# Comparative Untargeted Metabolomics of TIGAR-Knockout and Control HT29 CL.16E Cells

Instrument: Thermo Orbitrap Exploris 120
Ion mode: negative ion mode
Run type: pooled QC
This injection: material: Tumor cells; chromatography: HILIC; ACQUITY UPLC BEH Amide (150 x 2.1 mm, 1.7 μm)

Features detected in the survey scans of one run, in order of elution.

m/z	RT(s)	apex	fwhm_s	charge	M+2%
116.9286	416	2.5e6	4	-	-
154.0622	416	2.4e6	1	-	-
174.9469	416	2.4e6	1	-	-
198.0327	417	1.0e6	1	-	-
173.9574	417	8.8e5	2	-	-
312.8911	417	1.0e6	10	-	-
120.0166	418	5.3e5	87	-	-
78.9590	418	3.3e6	10	-	-
164.9550	418	2.8e6	4	-	-
154.0622	418	2.2e6	4	-	-
174.9469	418	2.1e6	6	-	-
112.9611	418	1.8e6	6	-	-
208.9346	418	5.9e5	6	-	-
236.9528	418	5.3e5	49	-	-
198.0327	419	9.6e5	2	-	-
133.0142	420	7.9e5	1	-	-
89.0244	420	7.8e5	5	-	-
192.9114	420	6.8e5	4	-	-
350.8599	420	4.7e5	24	-	-
176.8953	420	5.6e5	11	-	-
233.9243	420	6.4e5	18	-	-
196.9943	421	3.2e6	12	-	-
178.9837	421	1.0e6	8	-	-
133.0143	421	8.2e5	1	-	-
116.9286	421	2.9e6	3	-	-
310.9021	421	5.6e5	19	-	-
112.9613	421	1.6e6	2	-	-
164.9550	421	3.2e6	4	-	-
96.9696	422	3.4e6	1	-	-
154.0622	422	2.1e6	2	-	-
292.8915	422	1.5e6	22	-	-
256.9611	422	8.7e5	21	-	-
156.9442	422	7.8e5	6	-	-
286.9120	422	5.2e5	21	-	-
234.9214	422	4.9e5	18	-	-
272.8832	422	2.6e6	47	-	-
273.8831	422	5.8e5	47	1	-
250.9816	422	5.2e5	20	-	-
370.8682	422	4.8e5	11	-	-
133.0143	422	7.5e5	3	-	-
77.9696	423	6.2e5	12	-	-
232.9247	423	4.0e6	20	-	-
116.9286	423	2.6e6	2	-	-
95.9802	423	1.6e6	25	-	-
155.9470	423	1.2e6	16	-	-
173.9575	423	1.1e6	4	-	-
96.9774	423	1.1e6	84	-	-
166.9837	423	7.3e5	22	-	-
174.9548	423	6.9e5	17	-	-
196.9943	424	4.3e6	4	-	-
178.9838	424	1.3e6	3	1	-
179.0561	424	5.9e5	31	-	-
221.0307	424	1.6e6	5	1	-
134.0472	424	7.2e5	6	1	-
112.9611	425	1.7e6	3	-	-
154.0622	426	3.2e6	2	1	-
154.9155	426	1.5e6	1	-	-
238.8593	426	1.3e6	1	-	-
116.9596	426	2.7e6	1	-	-
160.9494	426	8.6e5	2	-	-
78.9590	427	1.7e6	8	-	-
172.9579	427	1.2e6	6	-	-
72.9697	428	2.8e6	2	-	-
134.0472	428	7.7e5	12	-	-
154.0622	428	2.1e6	6	-	-
112.9611	428	1.7e6	4	-	-
89.0244	429	6.5e5	9	-	-
154.9474	429	8.8e5	6	-	-
95.9802	430	1.0e6	8	-	-
112.9611	431	1.7e6	4	-	-
296.8239	431	5.6e5	7	-	-
156.9135	432	1.3e6	8	-	-
375.7868	432	7.1e5	6	-	-
408.7603	432	5.7e5	9	-	-
89.0428	432	5.6e5	8	-	-
72.9697	432	4.9e6	5	-	-
272.8377	432	9.8e5	11	-	-
574.6860	432	6.6e5	6	-	-
516.6812	432	6.3e5	6	-	-
712.5978	432	5.2e5	7	-	-
294.8258	432	4.3e6	8	-	-
160.9494	432	2.4e6	6	-	-
455.7347	433	2.0e6	6	1	39
172.9260	433	1.9e6	9	-	-
198.9053	433	1.5e6	9	-	-
270.8487	433	8.9e5	11	-	-
177.9314	433	6.2e5	9	-	-
150.9471	433	5.7e5	11	-	-
674.6421	433	4.8e5	6	-	-
373.7888	433	2.0e6	7	1	-
511.7013	433	9.1e5	6	-	-
593.6473	433	5.1e5	6	-	-
514.6833	433	2.7e6	7	-	-
317.8229	433	2.4e6	8	1	28
612.6418	433	1.4e6	6	1	61
568.6520	433	1.8e6	6	1	55
254.8717	433	1.5e6	8	-	-
97.9838	433	7.6e5	11	-	-
328.8042	433	6.4e5	10	-	-
436.7734	433	6.3e5	8	-	-
434.7354	433	6.2e5	7	-	-
750.5534	433	4.8e5	6	1	80
376.7708	434	4.9e6	8	1	14
474.7294	434	1.9e6	8	-	-
240.8574	434	9.6e5	8	-	-
476.7273	434	9.3e5	7	-	-
320.8226	434	6.2e5	7	-	-
294.8850	434	5.7e5	11	-	-
512.6853	434	5.4e6	7	1	-
160.9494	434	2.4e6	4	-	-
336.8176	434	1.8e6	8	1	35
650.5975	434	1.4e6	6	1	62
139.9756	434	1.2e6	10	-	-
392.7833	434	9.8e5	7	-	-
118.9577	434	7.8e5	10	-	-
210.8819	434	6.8e5	8	-	-
546.6728	434	4.9e5	8	-	-
375.7762	434	5.5e5	8	-	-
326.8152	434	5.3e5	11	-	-
496.7113	436	7.3e5	9	-	-
89.0244	436	6.1e5	11	-	-
154.9474	437	1.1e6	2	-	-
154.0622	437	2.0e6	2	-	-
112.0517	437	2.0e6	12	-	-
196.9943	438	9.3e5	3	-	-
120.0166	438	5.0e5	2	-	-
112.9611	438	1.7e6	2	-	-
172.9579	438	1.5e6	1	-	-
78.9590	438	1.5e6	2	-	-
138.9415	438	6.1e5	6	-	-
112.0517	438	1.8e6	7	-	-
154.0622	439	2.6e6	2	1	-
160.9494	439	8.8e5	3	-	-
164.9550	439	2.9e6	17	-	-
112.9611	439	1.6e6	1	-	-
112.9611	439	1.5e6	1	-	-
154.0622	440	2.7e6	1	-	-
95.9802	440	1.2e6	6	-	-
178.9837	440	5.0e5	4	-	-
116.9286	440	4.7e5	6	-	-
172.9579	440	2.4e6	5	-	-
198.0327	440	7.7e5	4	-	-
196.9943	440	1.4e6	7	1	-
96.9696	441	1.6e6	11	-	-
154.9474	442	2.6e6	13	-	-
221.0307	442	8.2e5	8	-	-
77.9696	442	5.0e5	15	-	-
154.0622	442	2.7e6	4	-	-
154.9155	443	2.0e6	5	-	-
198.0327	443	8.1e5	22	-	-
89.0244	443	6.2e5	1	-	-
112.9611	443	1.7e6	7	1	-
72.9697	443	2.0e6	4	-	-
172.9579	444	1.8e6	6	-	-
116.9596	444	3.2e6	3	-	-
154.9155	445	2.5e6	4	-	-
72.9697	446	2.4e6	7	-	-
160.9494	446	1.0e6	3	-	-
139.9756	446	4.7e5	11	-	-
116.9596	446	3.5e6	3	-	-
414.7654	447	1.0e6	5	-	-
156.9520	447	9.3e5	2	-	-
496.7113	447	6.8e5	4	-	-
358.7988	447	2.1e6	5	-	-
112.0517	447	1.9e6	37	-	-
95.9802	447	1.2e6	4	-	-
95.9857	447	3.8e6	2	-	-
112.9611	447	1.6e6	20	-	-
360.7969	447	6.8e5	5	-	-
276.8537	447	3.3e6	5	1	23
116.9596	447	3.1e6	2	-	-
178.9340	447	1.1e6	2	-	-
89.0244	447	6.8e5	5	-	-
480.7374	448	9.1e5	4	-	-
156.9520	448	1.8e6	2	-	-
140.9781	448	1.6e6	1	-	-
398.7914	448	1.6e6	4	-	-
520.7301	449	5.7e5	4	-	-
586.7020	449	4.7e5	4	-	-
342.8248	449	3.1e6	5	1	25
464.7634	449	1.4e6	4	-	-
95.9857	449	2.9e6	2	-	-
188.9393	449	2.9e6	2	-	-
88.0404	449	5.1e5	46	-	-
140.9781	450	3.0e6	2	-	-
382.8174	450	2.8e6	5	1	21
504.7560	450	9.9e5	4	-	-
448.7894	450	2.7e6	5	1	-
570.7280	450	8.0e5	5	-	-
407.8126	450	5.5e5	5	-	-
140.9396	450	5.4e5	4	-	-
610.7205	450	4.8e5	4	-	-
138.9415	450	5.5e6	8	-	-
164.9549	450	2.6e6	3	-	-
156.9520	450	2.1e6	4	-	-
326.8516	451	5.8e6	6	1	15
178.9340	451	4.6e6	3	-	-
344.8614	451	5.5e5	5	-	-
676.6921	451	8.1e5	4	-	-
488.7820	451	1.8e6	5	-	-
154.9473	451	1.3e6	1	-	-
285.8750	451	1.1e6	6	-	-
391.8383	451	1.0e6	6	1	20
325.8675	451	9.4e5	6	-	-
269.9011	451	2.1e6	8	-	-
554.7541	451	1.5e6	5	1	20
594.7467	451	9.5e5	5	-	-
497.8034	451	6.9e5	6	-	-
432.8154	452	5.5e6	6	-	-
366.8434	452	5.5e6	6	1	3
660.7184	452	1.1e6	5	1	19
450.7871	452	5.0e5	5	-	-
424.8283	452	1.2e6	5	-	-
187.9553	452	1.2e6	2	-	-
431.8313	452	9.2e5	6	-	-
434.8131	452	7.7e5	5	-	-
619.7446	452	4.9e5	4	-	-
178.9340	452	4.4e6	6	-	-
375.8645	452	1.7e6	4	-	-
206.9114	452	1.0e6	8	-	-
154.9473	453	1.5e6	1	-	-
312.8758	453	9.7e5	7	-	-
611.7583	453	5.2e5	4	-	-
222.9238	453	5.0e5	7	-	-
644.7443	453	2.1e6	6	1	16
578.7727	453	1.9e6	6	-	-
766.6824	453	8.4e5	4	1	20
368.8416	453	7.5e5	6	-	-
272.9007	453	5.3e5	7	-	-
472.8081	453	3.8e6	6	1	13
538.7800	453	2.7e6	6	1	14
872.6466	453	8.6e5	4	-	-
978.6107	453	6.0e5	4	-	-
689.7394	453	9.2e5	4	-	-
656.7536	453	8.6e5	4	-	-
371.8461	453	6.6e5	4	-	-
717.7224	453	6.2e5	4	1	-
583.7752	453	6.1e5	4	1	-
697.7263	453	6.0e5	4	-	-
378.8644	453	5.4e5	7	-	-
363.8591	454	1.5e6	5	-	-
309.8936	454	2.1e6	7	-	-
415.8574	454	2.0e6	8	-	-
521.8220	454	8.8e5	10	-	-
742.7218	454	7.8e5	5	-	-
684.7370	454	7.7e5	6	-	-
537.7960	454	5.6e5	4	-	-
481.8293	454	1.2e6	9	-	-
352.8675	454	8.1e5	8	-	-
603.7707	454	6.8e5	5	-	-
762.7176	454	5.6e5	6	-	-
770.7045	454	4.8e5	4	1	-
856.6726	454	1.6e6	5	1	15
664.7405	454	6.1e5	4	-	-
179.0561	454	5.4e5	24	-	-
284.8983	455	2.3e6	8	-	-
750.7085	455	1.6e6	4	-	-
383.8554	455	1.2e6	6	-	-
709.7355	455	1.0e6	5	-	-
962.6367	455	1.0e6	5	1	-
355.8721	455	3.8e6	10	-	-
636.7572	455	9.8e5	4	-	-
575.7883	455	7.6e5	5	1	-
595.7846	455	7.2e5	8	-	-
913.6770	455	5.1e5	2	-	-
734.7347	456	3.0e6	8	1	9
648.7665	456	1.4e6	6	-	-
754.7307	456	1.2e6	5	-	-
328.8882	456	8.4e5	8	-	-
409.3562	456	7.2e5	8	-	-
469.8238	456	6.8e5	4	-	-
629.7725	456	6.7e5	7	-	-
164.9549	456	2.6e6	22	-	-
795.7038	456	5.8e5	5	1	-
408.8544	456	5.8e6	11	-	-
628.7704	456	5.7e6	8	-	-
522.8060	456	5.6e6	11	1	-
562.7987	456	4.0e6	8	-	-
100.9856	456	2.6e6	7	-	-
681.7524	456	1.9e6	5	1	-
668.7631	456	1.6e6	11	-	-
860.6949	456	7.4e5	4	1	-
418.8570	456	5.1e5	6	-	-
375.8689	457	3.6e6	8	-	-
946.6627	457	2.1e6	11	-	-
184.9679	457	1.4e6	5	-	-
701.7485	457	1.4e6	6	1	-
774.7270	457	1.1e6	11	-	-
376.3702	457	5.2e5	5	-	-
458.8321	457	4.7e5	7	-	-
787.7167	457	1.0e6	6	-	-
893.6805	457	4.8e5	7	-	-
880.6912	457	7.8e5	10	-	-
304.9010	457	6.8e5	15	-	-
986.6547	457	5.6e5	6	-	-
840.6987	458	4.0e6	8	1	10
178.9340	458	1.8e6	5	-	-
649.7645	458	6.7e5	2	-	-
870.6952	458	5.1e5	9	-	-
835.3742	458	4.9e5	6	-	-
342.8825	458	7.4e5	9	-	-
567.8013	458	1.9e6	15	-	-
807.7130	458	8.5e5	5	-	-
96.9883	459	1.0e6	20	-	-
884.0280	459	5.1e5	3	-	-
693.7616	459	3.2e6	18	-	-
726.7475	459	3.0e6	13	-	-
640.7796	459	3.4e6	12	-	-
620.7834	459	2.8e6	19	1	-
461.8367	459	8.5e5	8	-	-
694.2633	459	6.5e5	6	2	-
409.8547	459	5.8e5	9	-	-
776.7230	459	4.7e5	4	-	-
673.7654	460	3.8e6	11	-	-
799.7258	460	2.2e6	11	1	-
779.7297	460	2.2e6	12	-	-
587.7972	460	1.5e6	14	-	-
674.2672	460	7.8e5	4	-	-
228.9242	460	5.0e5	6	-	-
670.7559	460	4.8e5	19	-	-
727.2498	460	6.8e5	8	2	-
163.9634	460	7.3e5	8	-	-
779.2377	460	6.3e5	5	-	-
120.0166	460	5.2e5	23	-	-
202.0788	460	3.4e6	7	-	-
800.2280	460	6.3e5	8	2	-
190.9436	460	4.9e5	3	-	-
358.9067	461	1.4e6	5	-	-
212.9506	461	5.9e5	6	-	-
641.2814	461	7.5e5	10	-	-
726.2557	461	5.7e5	9	-	-
738.0822	461	4.9e5	12	-	-
759.2409	461	4.7e5	7	-	-
318.9149	461	1.4e6	4	-	-
271.9377	461	5.0e5	16	-	-
184.9679	462	1.6e6	5	-	-
852.7077	462	1.4e6	18	-	-
844.0463	462	5.3e5	3	-	-
813.3839	462	5.8e5	8	-	-
641.7774	462	8.8e5	18	-	-
706.2594	462	5.6e5	7	-	-
222.9269	462	5.6e5	14	-	-
949.3452	462	7.4e5	12	-	-
396.8607	462	6.7e5	8	-	-
795.3964	462	4.7e5	1	-	-
106.9863	463	1.5e6	5	-	-
252.9431	463	1.1e6	3	-	-
100.9856	463	3.6e6	7	-	-
370.8724	463	6.7e5	10	-	-
780.2316	463	6.3e5	1	-	-
853.2102	463	5.6e5	10	-	-
746.7433	463	2.9e6	17	-	-
134.9731	463	1.8e6	10	-	-
296.9079	463	5.8e5	9	-	-
914.6936	463	5.1e5	7	-	-
833.7148	463	4.7e5	17	-	-
724.0852	463	8.6e5	5	-	-
759.7399	463	5.1e5	7	-	-
144.9755	464	9.1e5	11	-	-
674.7661	464	7.8e5	10	-	-
351.8892	464	7.1e5	12	-	-
436.8441	464	6.1e5	20	-	-
832.7119	464	1.9e6	17	-	-
938.6760	464	1.3e6	14	-	-
794.7279	464	1.1e6	8	-	-
442.8643	464	1.1e6	17	-	-
759.4067	464	1.0e6	7	-	-
269.9278	464	1.0e6	17	-	-
932.6947	464	6.4e5	13	-	-
202.0788	464	4.4e6	4	-	-
905.6898	464	1.4e6	8	-	-
336.9004	464	1.3e6	17	-	-
166.9574	464	1.3e6	19	-	-
180.9914	464	5.3e5	12	-	-
714.7539	464	4.9e5	6	-	-
754.7508	464	6.7e5	4	1	-
780.7327	464	6.1e5	5	-	-
100.9856	465	3.4e6	1	-	-
256.9268	465	2.5e6	18	-	-
80.0117	465	1.6e6	22	-	-
376.8645	465	6.6e5	6	-	-
555.8077	465	6.5e5	2	-	-
959.6711	465	6.0e5	4	-	-
1044.6400	465	5.8e5	14	-	-
621.2853	465	5.4e5	2	-	-
648.1178	465	5.1e5	5	-	-
228.9244	465	5.0e5	15	-	-
944.3543	465	5.0e5	2	-	-
402.8831	465	2.4e6	15	-	-
860.3807	465	8.7e5	10	-	-
230.9275	465	7.4e5	15	-	-
548.8290	465	7.2e5	8	-	-
270.9286	465	7.2e5	15	-	-
159.0095	466	7.4e5	18	-	-
449.8431	466	6.4e5	6	-	-
661.4486	466	5.7e5	8	-	-
782.0757	466	5.2e5	3	-	-
184.9679	466	1.7e6	2	-	-
96.9774	466	9.5e5	9	-	-
991.6578	466	9.4e5	16	-	-
